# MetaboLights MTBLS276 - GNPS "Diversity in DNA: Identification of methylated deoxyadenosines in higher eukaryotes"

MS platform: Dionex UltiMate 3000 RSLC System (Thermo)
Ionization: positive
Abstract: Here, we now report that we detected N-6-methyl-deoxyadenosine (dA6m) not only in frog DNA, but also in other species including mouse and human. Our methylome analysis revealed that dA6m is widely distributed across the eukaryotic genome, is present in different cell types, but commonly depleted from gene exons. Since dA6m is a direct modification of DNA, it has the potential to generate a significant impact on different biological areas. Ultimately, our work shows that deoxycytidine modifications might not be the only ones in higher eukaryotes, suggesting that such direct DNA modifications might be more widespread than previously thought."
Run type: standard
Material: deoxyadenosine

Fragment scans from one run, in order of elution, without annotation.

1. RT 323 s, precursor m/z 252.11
59.049 17
89.060 22
103.039 43
121.086 16
133.086 18
146.081 20
162.948 23
169.018 10
178.039 10
180.959 9
182.031 16
187.027 50
188.022 38
189.007 22
193.087 9
205.039 25
206.033 100
207.017 18
210.027 30
210.969 32
211.977 27
234.029 21

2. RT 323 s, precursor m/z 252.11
59.049 10
87.044 8
89.060 36
103.039 29
133.086 18
136.062 11
146.081 22
162.948 26
170.013 10
180.959 11
182.031 18
187.027 53
188.022 48
189.007 18
197.118 9
205.039 23
206.033 100
210.027 36
210.969 38
211.977 32
228.916 10
234.028 29

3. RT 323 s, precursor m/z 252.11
59.049 18
87.044 15
89.060 24
103.039 27
104.071 9
133.086 24
146.081 20
148.977 8
162.948 30
178.039 8
180.959 15
182.032 8
187.028 48
188.023 47
189.008 15
205.039 24
206.033 100
207.017 9
210.027 32
210.969 34
211.977 24
234.029 21

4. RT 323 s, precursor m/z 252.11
59.049 20
84.960 7
89.059 28
103.039 24
104.071 15
133.086 21
146.081 17
162.948 31
178.039 9
180.959 17
182.031 15
187.028 40
188.022 45
189.007 20
205.039 22
206.033 100
207.018 15
210.026 35
210.969 36
211.977 31
224.044 9
234.029 16

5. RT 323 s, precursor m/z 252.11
59.049 22
87.044 17
89.060 33
103.039 38
133.086 24
136.062 10
146.081 23
162.948 25
178.039 19
182.032 10
187.028 41
188.023 56
189.007 30
197.118 21
205.038 32
206.033 100
207.018 10
210.026 46
210.969 42
211.977 36
224.045 17
234.028 27

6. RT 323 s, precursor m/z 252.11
59.049 15
87.044 17
89.060 31
103.039 31
133.086 17
136.062 15
146.081 24
148.977 10
162.948 34
182.032 22
187.027 47
188.023 50
189.007 19
197.117 15
205.039 23
206.034 100
207.018 10
210.027 32
210.970 33
211.977 25
228.915 9
234.029 24

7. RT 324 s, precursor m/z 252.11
59.049 11
87.044 9
89.060 25
97.991 9
103.039 34
104.071 19
133.086 21
146.082 11
162.949 25
178.039 19
180.959 9
182.032 21
187.028 56
188.022 41
189.007 28
197.117 19
205.038 24
206.033 100
210.027 29
210.969 53
211.976 33
234.029 20

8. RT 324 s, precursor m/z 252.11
59.049 16
89.060 23
103.039 29
104.071 10
136.062 16
146.081 23
162.948 20
180.958 10
182.031 21
187.027 42
188.022 53
189.007 19
193.086 8
197.117 8
205.038 24
206.033 100
207.018 8
210.027 29
210.969 31
211.978 25
224.044 9
234.029 25

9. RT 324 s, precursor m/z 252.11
59.049 21
87.044 9
89.060 20
103.039 19
133.085 8
136.062 8
146.081 16
162.948 22
178.039 16
180.959 10
182.032 17
187.028 63
188.022 44
189.007 21
197.117 9
205.038 27
206.033 100
210.027 25
210.969 35
211.977 27
228.915 9
234.029 22

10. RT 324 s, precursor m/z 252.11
59.049 17
89.060 15
103.039 14
104.070 17
128.071 8
136.062 9
146.081 8
148.977 7
162.948 20
178.039 15
182.032 19
187.028 43
188.023 36
189.007 16
193.086 7
205.039 23
206.034 100
210.027 38
210.969 30
211.978 31
224.044 9
234.029 20

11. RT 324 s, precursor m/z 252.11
59.049 24
97.991 9
103.039 19
104.070 9
146.081 24
162.948 22
178.039 11
180.958 22
182.032 20
187.028 63
188.023 51
189.007 25
189.044 16
193.087 19
197.117 9
205.039 26
206.034 100
210.026 47
210.969 42
211.976 32
228.913 9
234.029 27

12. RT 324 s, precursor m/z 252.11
59.049 23
89.060 19
103.039 26
104.071 19
136.062 7
146.081 21
162.948 30
178.039 16
180.958 16
182.032 20
187.028 59
188.022 55
189.007 25
189.043 10
193.086 9
197.117 16
205.038 23
206.033 100
210.027 25
210.969 44
211.977 24
234.028 19
